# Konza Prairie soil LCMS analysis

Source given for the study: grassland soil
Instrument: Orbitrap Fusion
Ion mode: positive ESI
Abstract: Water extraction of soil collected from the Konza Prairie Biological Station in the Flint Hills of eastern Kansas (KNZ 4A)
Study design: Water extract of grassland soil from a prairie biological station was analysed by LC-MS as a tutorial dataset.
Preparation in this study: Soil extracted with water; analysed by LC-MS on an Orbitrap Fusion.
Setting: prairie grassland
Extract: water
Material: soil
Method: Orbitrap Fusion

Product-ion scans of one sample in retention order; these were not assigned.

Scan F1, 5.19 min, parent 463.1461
73.016 12
73.902 3
90.966 11
91.977 5
149.060 14
149.999 10
167.054 6
168.051 5
223.176 3
224.972 7
225.989 3
288.857 11
318.867 4
319.865 3
320.880 3
325.940 12
340.938 14
342.018 41
342.772 8
343.953 5
349.925 3
358.803 39
359.857 100
360.776 7
361.946 5
362.985 5
389.061 4
430.091 3

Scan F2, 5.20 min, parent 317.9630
113.896 16
176.039 16
186.861 33
187.917 20
190.073 17
201.051 20
202.808 30
205.998 100
208.100 30
211.140 21
215.260 18
218.834 16
220.925 19
223.867 45
227.227 15
228.047 34
236.010 18
237.249 30
239.928 31
240.941 36
242.138 16
245.970 65
249.986 48
251.082 21
255.955 18
256.787 24
258.822 71
265.284 15
271.295 15
271.954 31
273.063 16
274.922 54
286.113 56
286.865 21
300.089 28
303.711 16

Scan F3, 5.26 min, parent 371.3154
54.999 6
70.946 15
90.971 33
100.937 43
110.954 71
128.896 100
146.905 33
186.906 4
199.137 6
204.901 19
209.091 10
218.923 6
228.838 11
232.736 15
243.085 8
245.935 4
248.833 5
267.021 9
272.969 7
274.770 12
280.894 12
281.991 4
284.031 5
285.012 87
286.871 7
292.858 5
299.018 34
300.247 6
306.176 8
307.131 6
312.285 5
312.910 7
324.680 5
326.798 22
328.989 4
344.982 5

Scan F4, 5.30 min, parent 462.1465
91.004 16
149.022 18
166.832 10
223.026 4
224.908 10
324.946 8
341.051 42
342.999 3
358.859 100
359.751 3
360.798 5
361.830 2
429.027 5

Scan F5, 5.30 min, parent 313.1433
90.941 100
148.870 68
158.845 4
186.868 5
204.861 10
224.846 2
248.931 3

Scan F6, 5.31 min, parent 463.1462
73.080 6
73.915 2
90.945 12
148.989 22
149.948 6
166.930 7
168.047 4
214.807 2
223.073 3
224.072 2
225.112 7
226.201 5
232.908 4
288.880 13
311.101 3
322.999 4
324.889 3
325.980 10
331.000 3
339.816 2
340.965 12
341.902 45
342.790 4
343.869 2
354.912 2
357.081 2
358.898 30
359.983 100
362.794 6
366.247 3
367.704 4
372.963 6
382.823 3
386.933 3
388.993 3
430.140 4

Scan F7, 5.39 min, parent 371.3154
71.052 14
72.895 29
82.901 20
91.098 43
101.021 42
110.923 56
126.831 4
128.933 82
143.093 4
146.974 41
186.905 14
205.113 5
211.177 5
214.805 11
219.027 4
223.012 3
232.826 6
238.888 4
252.828 11
256.842 5
261.082 5
266.145 3
267.067 4
268.245 6
269.143 5
285.025 100
288.924 9
289.896 4
293.083 6
297.013 6
299.108 14
306.274 6
308.810 4
333.761 4
339.035 4
352.825 9

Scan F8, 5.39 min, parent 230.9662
56.896 16
69.969 6
81.109 11
84.990 61
87.959 7
95.046 10
99.014 8
100.975 24
116.004 21
118.873 95
122.953 14
124.111 8
124.986 20
129.879 9
133.069 26
135.937 8
136.873 41
140.814 18
154.880 39
157.206 10
159.154 12
165.072 7
170.983 11
172.074 21
172.864 100
174.971 21
183.013 7
185.040 28
188.999 16
190.895 51
196.078 12
198.902 27
200.072 13
202.865 11
211.991 6
216.906 38

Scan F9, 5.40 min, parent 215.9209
66.978 15
76.985 28
80.964 32
85.016 54
93.017 32
94.985 34
96.985 29
103.939 23
106.146 18
107.000 62
109.029 30
111.132 12
112.868 30
116.965 12
118.943 14
121.090 39
122.083 25
123.012 11
124.956 38
126.152 11
131.936 11
132.885 13
135.064 24
138.928 21
142.957 11
144.987 21
153.066 36
154.864 12
159.877 22
163.080 55
170.064 11
174.045 58
181.060 100
187.984 45
198.100 24
198.836 20

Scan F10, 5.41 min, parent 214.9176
67.041 9
73.968 31
83.010 30
84.960 100
93.022 14
94.037 6
97.052 7
99.001 10
100.074 14
102.921 50
108.030 11
109.060 15
112.095 19
117.106 13
120.969 15
128.073 12
131.001 18
136.933 18
137.972 11
139.179 8
140.959 8
143.097 10
148.868 9
150.923 8
151.914 6
154.987 17
155.994 10
169.113 28
175.896 11
176.913 80
178.911 9
182.897 22
186.915 31
194.805 25
197.091 24
198.174 32

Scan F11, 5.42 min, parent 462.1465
72.936 8
90.891 14
148.919 19
166.900 12
223.070 3
225.011 9
288.879 2
324.896 6
340.978 46
355.087 2
358.965 100
429.065 4

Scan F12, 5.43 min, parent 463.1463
72.999 7
90.930 16
91.929 5
149.036 22
149.958 12
167.000 12
168.035 6
207.172 3
223.034 6
224.841 12
225.955 10
233.021 5
241.154 3
288.946 9
300.128 4
301.115 5
306.093 3
319.729 4
321.055 4
324.940 4
325.882 8
331.150 3
338.044 4
340.917 16
341.943 53
343.053 4
343.887 6
351.253 3
358.830 33
359.865 100
361.705 6
362.766 8
404.842 6
418.786 3
420.385 4
430.115 4

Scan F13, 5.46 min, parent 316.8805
149.124 6
158.986 5
174.950 3
176.782 5
180.097 4
186.989 13
190.869 6
204.933 15
208.030 5
208.809 4
210.780 9
214.230 4
218.998 11
221.024 6
226.024 3
227.142 9
228.891 16
230.925 4
237.242 4
238.081 4
238.803 25
240.775 5
246.893 8
250.148 4
254.823 5
256.096 10
256.792 100
258.727 5
260.820 4
270.961 15
274.194 8
274.939 62
277.178 7
281.163 4
288.971 5
299.151 4

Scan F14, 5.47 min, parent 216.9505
68.929 9
82.979 9
84.969 70
87.096 11
101.013 26
102.967 10
107.060 16
108.986 6
111.000 40
112.148 7
119.057 77
121.042 17
122.971 13
127.074 18
129.046 17
129.841 6
134.964 11
136.956 24
138.943 7
147.020 5
152.949 31
154.054 8
154.897 62
156.928 14
158.165 5
158.959 9
160.919 17
171.075 23
172.943 100
175.006 19
176.891 10
190.903 37
194.930 6
199.048 24
200.137 12
206.977 6

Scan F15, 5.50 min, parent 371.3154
57.020 8
70.916 17
72.926 27
91.002 30
100.944 50
110.902 82
128.948 88
146.909 37
166.995 5
176.968 4
185.206 5
204.991 7
208.823 6
232.843 18
235.045 8
240.847 4
249.133 5
251.118 4
262.996 4
264.999 15
267.112 13
268.858 5
272.725 4
274.931 5
276.185 4
279.856 10
281.083 17
284.984 100
292.229 4
296.904 6
297.938 4
299.144 12
307.155 4
308.752 9
312.913 4
318.234 7

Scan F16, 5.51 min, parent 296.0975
59.939 37
68.017 3
68.918 4
71.899 52
80.937 3
83.868 29
84.937 27
95.967 9
96.972 5
98.073 15
102.087 5
108.011 5
109.034 5
114.114 9
114.906 4
125.988 22
126.936 12
144.001 29
145.058 8
162.040 100
174.018 4
176.904 5
186.921 6
192.002 2
202.036 3
202.864 3
205.028 11
206.119 16
208.923 4
214.999 5
219.010 7
220.054 5
222.928 4
223.928 3
224.898 4
234.164 6

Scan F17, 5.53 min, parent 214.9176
59.926 5
66.953 7
74.038 35
79.035 5
80.965 9
83.012 15
84.915 94
88.938 9
95.028 14
95.914 6
102.989 20
109.065 20
117.110 5
120.956 20
122.906 22
130.930 15
132.974 14
137.055 5
140.902 21
144.966 5
150.898 6
154.820 13
156.172 17
158.907 94
164.986 5
169.127 12
174.979 9
176.141 26
176.986 100
178.105 8
179.001 9
182.926 9
188.162 7
194.048 6
195.124 16
196.773 13

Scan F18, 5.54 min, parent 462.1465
72.971 7
90.940 15
148.898 21
223.054 5
225.021 8
324.920 10
341.043 43
342.757 2
358.904 100
359.868 3
361.771 2
429.030 2

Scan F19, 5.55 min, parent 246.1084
58.032 17
59.001 17
59.935 43
72.995 4
84.870 2
95.081 3
97.993 3
98.956 6
125.035 4
132.987 4
143.943 19
150.918 13
158.000 14
168.963 7
169.928 12
182.043 3
187.116 4
201.054 2
228.003 43
228.986 100

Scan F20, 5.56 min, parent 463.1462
73.104 10
90.993 9
91.900 4
148.922 13
149.900 12
167.018 13
167.805 8
208.937 3
224.051 2
224.963 11
226.145 8
232.965 3
274.884 2
286.778 3
288.800 11
294.725 4
307.053 4
312.832 3
318.975 3
319.674 2
324.835 4
325.959 8
330.962 4
336.943 3
340.948 21
342.046 50
342.940 6
344.052 4
359.009 45
359.993 100
360.918 3
362.171 7
362.809 6
388.861 3
418.874 2
430.164 8

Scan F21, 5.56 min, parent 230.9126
58.904 6
59.906 9
69.027 17
70.046 17
78.976 12
83.034 9
88.007 16
95.117 8
99.018 20
101.089 7
102.878 26
118.997 60
122.841 11
128.895 7
137.008 25
141.097 9
149.033 6
154.127 9
154.877 17
158.801 7
160.972 12
172.017 17
172.846 100
174.190 8
180.995 6
185.055 33
186.809 14
189.081 7
194.935 8
196.110 24
198.936 20
206.859 7
212.981 21
214.194 11
216.024 11
216.782 20

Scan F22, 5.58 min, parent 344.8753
84.917 30
125.028 13
130.903 20
158.957 17
178.831 7
183.038 8
186.044 7
186.891 71
196.985 12
214.925 100
218.097 9
219.254 16
220.959 14
233.945 19
237.197 11
239.088 20
240.880 8
246.292 18
247.131 10
247.919 9
248.757 23
251.009 30
255.012 15
262.849 22
272.866 8
274.839 26
283.106 8
285.042 31
286.293 9
288.860 8
298.989 14
306.830 13
313.035 21
316.935 19
318.373 9
328.136 15

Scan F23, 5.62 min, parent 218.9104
72.046 64
83.993 8
84.866 13
102.056 5
102.927 5
112.992 11
114.946 8
117.043 13
118.979 7
119.977 7
124.988 8
128.101 8
129.069 8
130.069 7
130.905 40
132.878 6
134.972 12
144.930 12
147.087 7
148.932 13
154.939 23
157.127 6
159.946 24
162.086 5
163.011 11
172.918 100
176.920 35
183.026 7
186.879 6
190.139 5
190.970 69
194.811 9
201.051 17
202.020 11
203.160 28
204.837 6

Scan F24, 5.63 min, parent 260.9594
97.919 12
118.102 12
119.002 48
125.046 11
131.000 28
136.908 32
141.917 31
146.181 11
148.951 22
154.919 14
156.010 17
158.815 100
171.995 23
172.830 64
176.136 12
176.888 65
181.178 10
184.847 92
190.223 25
190.829 16
192.901 12
200.190 21
201.148 28
201.889 10
202.991 85
207.831 13
210.850 35
214.872 88
216.937 52
218.941 27
225.935 11
228.924 77
233.006 38
246.129 18
246.953 65
260.956 74

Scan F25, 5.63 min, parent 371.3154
56.895 11
70.918 15
72.898 24
90.901 54
101.088 89
102.041 5
110.946 76
121.119 4
128.888 91
130.870 4
146.940 47
149.107 6
214.824 7
216.990 7
221.746 11
223.122 6
225.073 5
232.848 7
234.146 3
251.013 19
257.057 4
260.042 5
261.756 5
268.957 9
269.799 4
275.896 9
276.779 11
281.258 7
284.960 100
288.953 14
298.903 20
302.295 7
303.358 5
339.329 6
352.966 5
355.118 7

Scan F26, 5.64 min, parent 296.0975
70.062 16
71.942 58
82.998 5
83.967 35
85.037 26
101.052 5
101.997 8
123.115 8
126.045 17
127.110 9
143.962 37
148.077 5
162.021 100
173.913 6
184.998 6
186.924 22
187.908 9
188.903 13
190.049 6
190.961 4
191.922 15
202.885 4
204.965 14
206.007 19
208.898 3
209.927 4
215.127 3
218.020 8
218.913 4
219.964 16
232.045 5
233.155 3
235.229 7
235.892 8
248.861 7
278.116 7

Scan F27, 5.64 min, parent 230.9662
69.994 49
70.996 17
80.962 32
87.935 20
97.061 56
101.019 40
102.912 54
115.920 91
118.885 100
121.080 21
123.020 23
129.883 16
130.874 22
136.954 22
141.119 49
142.029 17
143.023 28
144.854 28
154.039 17
154.889 57
159.111 45
160.990 39
166.993 35
169.060 23
171.062 92
172.072 24
172.845 98
180.926 17
185.153 80
195.980 40
199.037 21
202.912 47
206.767 19
212.886 36
216.885 69
220.818 15

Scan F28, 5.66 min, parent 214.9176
54.977 2
69.943 100
70.984 8
74.064 12
80.890 5
82.935 12
88.974 7
94.890 7
97.093 7
97.878 2
100.114 6
102.944 21
109.034 10
116.068 5
119.131 2
122.954 3
132.990 8
135.101 4
141.043 8
142.875 3
151.019 7
152.901 2
154.922 7
155.935 6
158.191 6
158.831 39
161.034 6
168.024 4
169.059 7
175.032 6
176.828 26
178.877 8
183.039 3
186.901 4
198.082 6
204.961 6

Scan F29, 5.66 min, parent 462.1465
90.987 13
148.948 18
166.947 10
223.026 3
224.964 10
284.955 2
324.921 8
340.957 48
342.901 6
355.010 2
358.880 100
360.706 4
361.974 5
362.948 3
429.082 4

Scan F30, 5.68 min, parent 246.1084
53.993 3
57.905 10
59.925 33
99.079 4
108.940 4
115.058 4
119.035 3
123.020 4
124.948 9
125.943 5
141.165 2
143.977 36
145.036 3
150.991 15
158.010 13
159.025 4
160.900 3
169.025 8
169.860 8
170.898 5
176.893 5
178.956 2
183.988 3
185.130 3
189.012 6
200.936 4
203.040 2
204.927 4
206.941 4
210.891 3
213.945 4
217.896 3
228.074 32
228.983 100
231.990 4
232.980 4
